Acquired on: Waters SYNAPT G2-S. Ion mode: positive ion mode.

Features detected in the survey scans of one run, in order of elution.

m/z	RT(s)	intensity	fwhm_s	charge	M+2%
715.049	1161	7.4e2	3	-	-
762.191	1162	5.5e2	5	-	-
818.084	1162	4.0e2	6	1	-
1026.280	1162	3.8e2	6	-	-
552.050	1162	3.7e2	3	-	-
519.127	1162	3.6e2	9	-	-
710.189	1163	4.5e2	4	-	-
607.038	1163	3.7e2	4	1	-
554.037	1163	3.7e2	4	-	-
1025.289	1164	5.5e2	4	-	-
242.279	1164	5.3e2	7	-	-
554.045	1164	4.6e2	9	-	-
1025.274	1164	8.2e2	6	-	-
951.261	1164	7.4e2	14	1	-
799.219	1165	5.1e2	5	-	-
281.044	1165	4.4e2	20	-	-
552.047	1166	6.2e2	13	-	-
689.180	1166	5.1e2	3	-	-
550.051	1166	3.9e2	10	-	-
763.200	1166	4.3e2	18	-	-
609.044	1166	4.2e2	4	-	-
716.040	1166	3.8e2	2	-	-
336.092	1166	6.2e2	21	-	-
1099.291	1166	5.1e2	4	1	-
1194.063	1167	8.0e2	4	-	-
762.208	1167	5.5e2	3	-	-
539.153	1167	3.9e2	8	-	-
503.039	1167	8.1e2	48	-	-
1133.282	1167	3.8e2	13	-	-
349.106	1167	3.6e2	2	-	-
495.051	1167	6.0e2	6	-	-
603.054	1167	4.3e2	9	-	-
1194.052	1167	6.0e2	9	-	-
258.273	1167	4.5e2	11	-	-
984.262	1167	4.3e2	4	-	-
285.329	1168	4.2e2	2	-	-
1059.264	1168	3.7e2	5	-	-
836.216	1169	7.3e2	19	-	-
1130.274	1169	4.9e2	4	-	-
714.047	1169	4.6e2	5	-	-
1172.322	1169	3.8e2	5	-	-
876.259	1173	4.1e2	6	-	-
801.227	1173	8.7e2	9	-	-
605.055	1173	4.2e2	6	-	-
1025.282	1173	8.5e2	8	-	-
191.069	1173	6.1e2	31	-	-
450.038	1173	5.2e2	4	-	-
519.127	1173	3.9e2	4	-	-
554.045	1175	5.3e2	5	-	-
763.202	1176	4.3e2	5	-	-
715.041	1176	3.9e2	4	-	-
662.044	1176	4.5e2	11	-	-
1192.064	1176	7.8e2	1	-	-
951.261	1176	7.6e2	23	-	-
161.041	1176	6.7e2	1	-	-
1190.065	1176	4.7e2	9	-	-
614.163	1176	6.8e2	7	-	-
1095.282	1176	6.2e2	5	-	-
1128.298	1177	8.5e2	3	-	-
713.053	1177	6.5e2	3	-	-
1058.261	1177	5.9e2	2	-	-
251.029	1178	7.6e2	25	-	-
1194.062	1178	5.4e2	12	-	-
242.279	1178	5.8e2	13	-	-
836.220	1178	5.7e2	8	-	-
395.038	1178	4.4e2	9	-	-
1057.259	1179	4.6e2	4	-	-
1025.274	1179	6.3e2	9	-	-
984.257	1179	6.0e2	5	-	-
605.053	1180	4.7e2	2	-	-
539.152	1181	4.5e2	3	-	-
389.047	1181	4.1e2	6	-	-
714.048	1181	5.0e2	5	-	-
237.019	1182	4.9e2	11	-	-
1172.321	1183	6.7e2	15	-	-
340.039	1183	5.4e2	8	-	-
550.618	1183	5.4e2	13	-	-
1194.050	1183	4.0e2	9	-	-
141.034	1187	5.4e2	23	-	-
984.261	1187	5.2e2	7	-	-
268.294	1187	3.8e2	6	-	-
1190.072	1187	4.1e2	9	-	-
801.228	1187	8.8e2	3	-	-
1026.271	1187	3.6e2	22	-	-
604.049	1188	3.9e2	7	-	-
608.047	1188	3.6e2	2	-	-
191.070	1189	5.2e2	4	-	-
249.071	1189	4.9e2	12	-	-
393.045	1189	4.9e2	5	-	-
1173.311	1189	4.9e2	7	-	-
605.049	1189	7.9e2	26	-	-
877.242	1189	6.4e2	13	-	-
713.042	1189	6.3e2	3	-	-
688.180	1190	7.6e2	5	-	-
1100.300	1190	3.7e2	5	-	-
614.172	1190	6.1e2	5	-	-
1131.277	1190	5.1e2	4	-	-
503.093	1190	4.0e2	2	-	-
237.018	1192	4.0e2	7	-	-
952.261	1192	4.0e2	12	-	-
